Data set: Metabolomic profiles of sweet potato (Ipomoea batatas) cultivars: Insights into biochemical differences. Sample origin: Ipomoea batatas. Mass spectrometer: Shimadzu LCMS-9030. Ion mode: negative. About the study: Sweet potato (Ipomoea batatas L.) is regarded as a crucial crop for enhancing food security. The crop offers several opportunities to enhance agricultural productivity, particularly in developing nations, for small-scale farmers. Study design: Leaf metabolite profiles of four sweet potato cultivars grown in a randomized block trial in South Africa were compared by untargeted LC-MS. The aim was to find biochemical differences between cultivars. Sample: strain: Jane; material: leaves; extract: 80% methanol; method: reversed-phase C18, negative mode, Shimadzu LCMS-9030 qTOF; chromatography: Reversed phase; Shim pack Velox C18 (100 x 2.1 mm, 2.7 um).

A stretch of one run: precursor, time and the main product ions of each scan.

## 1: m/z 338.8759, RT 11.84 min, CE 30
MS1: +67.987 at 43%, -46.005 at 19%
130.889	100
102.951	90

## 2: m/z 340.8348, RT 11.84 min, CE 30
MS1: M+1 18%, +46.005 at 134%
102.949	100

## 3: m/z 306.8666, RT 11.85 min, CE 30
172.883	100
122.619	23

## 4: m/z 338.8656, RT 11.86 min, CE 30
102.948	100

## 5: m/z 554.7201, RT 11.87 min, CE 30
352.797	100

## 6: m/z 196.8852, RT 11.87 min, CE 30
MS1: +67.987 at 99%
152.894	100

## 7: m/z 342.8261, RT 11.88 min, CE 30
152.893	100
208.841	26

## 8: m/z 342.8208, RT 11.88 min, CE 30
152.893	100

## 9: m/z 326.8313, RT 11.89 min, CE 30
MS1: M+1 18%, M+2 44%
136.910	100

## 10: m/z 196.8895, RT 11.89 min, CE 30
152.896	100
168.745	33

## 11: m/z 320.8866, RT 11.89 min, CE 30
145.608	100

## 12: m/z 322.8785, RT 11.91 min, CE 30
102.949	100

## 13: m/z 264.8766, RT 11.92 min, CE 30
152.895	100

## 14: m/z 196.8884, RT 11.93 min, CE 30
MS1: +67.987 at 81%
152.896	100

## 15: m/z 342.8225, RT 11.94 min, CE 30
152.895	100

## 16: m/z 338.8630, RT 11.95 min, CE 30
102.948	100

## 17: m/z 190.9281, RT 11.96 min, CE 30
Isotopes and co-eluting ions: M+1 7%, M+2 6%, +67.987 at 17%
102.949	100
100.931	38

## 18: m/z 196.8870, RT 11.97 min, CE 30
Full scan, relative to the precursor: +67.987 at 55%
152.895	100

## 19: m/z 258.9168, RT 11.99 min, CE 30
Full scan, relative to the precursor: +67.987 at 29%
102.948	100

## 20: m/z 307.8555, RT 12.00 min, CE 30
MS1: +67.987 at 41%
101.942	100
173.872	68
129.880	67
145.874	47
215.064	30

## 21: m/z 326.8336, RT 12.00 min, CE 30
136.910	100
102.949	66

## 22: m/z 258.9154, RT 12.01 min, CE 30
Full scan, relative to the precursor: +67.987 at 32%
102.948	100

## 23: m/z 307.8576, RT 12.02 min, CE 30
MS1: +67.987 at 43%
129.881	100

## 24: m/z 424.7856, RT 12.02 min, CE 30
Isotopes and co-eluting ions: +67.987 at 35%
250.843	100
268.849	93
186.037	41

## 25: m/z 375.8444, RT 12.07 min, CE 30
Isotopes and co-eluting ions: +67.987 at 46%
173.872	100

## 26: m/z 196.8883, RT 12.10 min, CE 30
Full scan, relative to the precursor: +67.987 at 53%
152.895	100

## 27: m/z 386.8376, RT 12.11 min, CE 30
268.852	100
250.839	80
206.851	40

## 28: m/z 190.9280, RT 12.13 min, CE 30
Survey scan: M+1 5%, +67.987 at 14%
102.948	100

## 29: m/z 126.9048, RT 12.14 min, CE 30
126.904	100

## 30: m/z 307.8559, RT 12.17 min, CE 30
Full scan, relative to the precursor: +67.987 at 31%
129.880	100

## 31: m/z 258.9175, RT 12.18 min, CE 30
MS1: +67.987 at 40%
102.949	100

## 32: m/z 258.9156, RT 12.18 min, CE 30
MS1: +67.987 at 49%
102.948	100

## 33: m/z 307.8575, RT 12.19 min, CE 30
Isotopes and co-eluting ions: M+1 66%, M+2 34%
129.881	100

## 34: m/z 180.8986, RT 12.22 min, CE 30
102.411	100

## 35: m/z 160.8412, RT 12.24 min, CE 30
134.748	100

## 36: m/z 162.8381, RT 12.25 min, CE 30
145.890	100

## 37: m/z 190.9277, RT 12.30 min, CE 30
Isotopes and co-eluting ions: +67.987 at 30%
126.545	100

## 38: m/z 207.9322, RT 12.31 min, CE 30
113.994	100

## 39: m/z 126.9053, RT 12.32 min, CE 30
126.905	100

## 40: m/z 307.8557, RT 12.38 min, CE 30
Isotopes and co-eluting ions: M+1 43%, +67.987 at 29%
129.881	100

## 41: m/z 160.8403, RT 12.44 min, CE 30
143.888	100

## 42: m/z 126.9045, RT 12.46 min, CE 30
126.904	100

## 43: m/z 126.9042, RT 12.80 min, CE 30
126.904	100

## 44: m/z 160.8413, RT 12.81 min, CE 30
100.815	100

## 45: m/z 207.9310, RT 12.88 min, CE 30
151.294	100

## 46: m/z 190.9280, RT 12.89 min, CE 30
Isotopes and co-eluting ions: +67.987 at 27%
102.948	100

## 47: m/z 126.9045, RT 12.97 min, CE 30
126.904	100
